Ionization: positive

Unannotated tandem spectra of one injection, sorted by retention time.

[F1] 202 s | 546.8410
{89.0577, 1.000} {133.0843, 0.811} {137.0580, 0.101} {144.0756, 0.551} {166.0888, 0.207} {168.1076, 0.139} {177.1123, 0.346} {181.0487, 0.184} {188.1017, 0.204} {199.1262, 0.422} {210.1190, 0.238} {221.1396, 0.382} {232.1319, 0.225} {243.1513, 0.200} {247.1294, 0.103} {254.1418, 0.151} {265.1663, 0.119} {327.1953, 0.108} {493.2985, 0.157} {544.3274, 0.130} {545.2631, 0.137} {545.2975, 0.135}

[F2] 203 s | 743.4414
{129.0912, 0.009} {167.0695, 0.010} {203.0340, 0.007} {207.0560, 0.007} {237.0878, 0.009} {351.2038, 0.008} {395.2033, 0.009} {399.1470, 0.007} {403.1736, 0.007} {419.2401, 0.008} {491.2271, 0.007} {533.0646, 0.010} {571.2488, 0.007} {572.2523, 0.010} {697.2379, 0.007} {722.3614, 0.007} {739.4762, 0.009} {740.2079, 0.008} {740.4888, 0.019} {741.4207, 0.029} {741.5145, 0.007} {743.4398, 1.000}

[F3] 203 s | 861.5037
{101.0232, 0.010} {169.0625, 0.011} {183.0999, 0.009} {194.1210, 0.009} {364.1776, 0.011} {369.0333, 0.011} {406.0876, 0.010} {455.2580, 0.011} {459.1613, 0.013} {465.2312, 0.011} {490.1727, 0.011} {496.2643, 0.011} {504.1870, 0.009} {521.2391, 0.009} {659.2725, 0.009} {716.8099, 0.009} {835.2916, 0.011} {857.3103, 0.011} {857.5526, 0.049} {858.5687, 0.014} {859.4964, 0.033} {861.5044, 1.000}

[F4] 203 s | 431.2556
{89.0569, 1.000} {95.0866, 0.113} {119.0830, 0.167} {133.0854, 0.645} {134.0859, 0.162} {144.0746, 0.387} {145.1019, 0.133} {151.0846, 0.176} {166.0876, 0.420} {177.1133, 0.458} {188.1017, 0.405} {195.1126, 0.147} {199.1292, 0.122} {205.1194, 0.118} {210.1128, 0.231} {217.1228, 0.309} {221.1417, 0.282} {239.1385, 0.113} {244.1015, 0.107} {283.1690, 0.149} {307.1647, 0.127} {353.2168, 0.111}

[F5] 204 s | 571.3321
{87.0413, 0.104} {89.0582, 0.926} {102.0662, 0.105} {124.0816, 0.101} {133.0852, 1.000} {144.0785, 0.253} {155.1012, 0.099} {166.0898, 0.333} {177.1123, 0.674} {184.0740, 0.710} {188.1014, 0.390} {199.1289, 0.151} {210.1189, 0.301} {221.1395, 0.317} {232.1304, 0.373} {243.1502, 0.106} {254.1454, 0.320} {276.1534, 0.187} {298.1704, 0.122} {569.2947, 0.143} {569.3253, 0.126} {569.3574, 0.095}

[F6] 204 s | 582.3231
{89.0578, 0.051} {124.9992, 0.017} {133.0856, 0.084} {166.0898, 0.048} {175.0853, 0.015} {177.1132, 0.038} {184.0724, 0.157} {188.1030, 0.061} {209.0840, 0.039} {210.1160, 0.051} {232.1285, 0.039} {254.1497, 0.024} {276.1544, 0.026} {339.1245, 0.024} {349.1795, 0.014} {571.3296, 0.052} {571.8294, 0.056} {572.3251, 0.028} {579.3184, 0.095} {579.8328, 0.078} {580.3478, 0.059} {582.3221, 1.000}

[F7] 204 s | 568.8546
{89.0584, 0.502} {133.0847, 0.630} {144.0758, 0.137} {155.1019, 0.068} {166.0910, 0.225} {177.1135, 0.346} {184.0728, 1.000} {185.0753, 0.141} {188.1046, 0.168} {199.1236, 0.129} {210.1169, 0.317} {221.1383, 0.364} {230.1526, 0.076} {232.1315, 0.123} {243.1504, 0.185} {254.1447, 0.106} {265.1632, 0.170} {375.2036, 0.067} {523.2651, 0.068} {560.8450, 0.083} {566.3047, 0.086} {567.3019, 0.212}

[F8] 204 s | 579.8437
{89.0568, 0.399} {90.0613, 0.107} {102.0699, 0.091} {133.0838, 0.628} {166.0872, 0.184} {167.0728, 0.099} {177.1120, 0.447} {184.0743, 0.569} {188.1048, 0.113} {209.0788, 0.327} {221.1377, 0.219} {232.1283, 0.363} {254.1391, 0.337} {276.1570, 0.211} {339.1092, 0.094} {340.1266, 0.218} {568.8595, 0.200} {569.3489, 0.153} {571.3284, 0.576} {571.8311, 0.331} {577.3542, 0.108} {579.8394, 1.000}

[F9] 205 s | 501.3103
{87.0422, 0.169} {89.0578, 1.000} {95.0804, 0.091} {124.0778, 0.293} {133.0847, 0.924} {137.0588, 0.089} {155.0983, 0.411} {168.1131, 0.112} {177.1105, 0.773} {199.1272, 0.167} {221.1426, 0.147} {239.0893, 0.087} {243.1481, 0.205} {265.1636, 0.180} {274.1566, 0.091} {282.1307, 0.093} {327.2019, 0.097} {419.1277, 0.097} {429.1945, 0.097} {486.3266, 0.079} {499.2460, 0.122} {499.3089, 0.229}

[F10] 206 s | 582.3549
{80.0515, 0.055} {87.0415, 0.088} {89.0580, 0.559} {102.0675, 0.060} {117.0898, 0.074} {124.0770, 0.129} {133.0853, 1.000} {134.0893, 0.060} {155.0984, 0.203} {164.1035, 0.046} {175.0970, 0.112} {177.1129, 0.763} {178.1189, 0.064} {184.0722, 0.129} {190.1214, 0.071} {199.1247, 0.316} {221.1398, 0.538} {243.1510, 0.167} {265.1671, 0.220} {309.1825, 0.057} {579.2662, 0.052} {579.3389, 0.091}

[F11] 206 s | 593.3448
{87.0416, 0.180} {89.0580, 0.711} {131.0501, 0.180} {133.0847, 1.000} {144.0793, 0.287} {147.0799, 0.207} {177.1116, 0.558} {188.1020, 0.355} {189.1284, 0.209} {210.1210, 0.529} {221.1371, 0.297} {252.1663, 0.186} {283.1676, 0.663} {295.1001, 0.236} {307.1683, 0.874} {331.1682, 0.227} {349.1797, 0.266} {353.2179, 0.161} {361.1826, 0.360} {590.8629, 0.192} {591.3051, 0.167} {593.3365, 0.533}

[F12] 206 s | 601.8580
{89.0584, 1.000} {131.0718, 0.215} {133.0851, 0.693} {144.0763, 0.359} {177.1105, 0.494} {183.0655, 0.141} {184.0664, 0.160} {188.1064, 0.334} {191.1254, 0.160} {210.1181, 0.329} {221.1370, 0.268} {232.1300, 0.370} {254.1432, 0.235} {274.1645, 0.141} {276.1533, 0.276} {298.1703, 0.376} {569.3090, 0.138} {591.3670, 0.348} {593.3431, 0.680} {593.8471, 0.489} {598.3433, 0.146} {601.8587, 0.881}
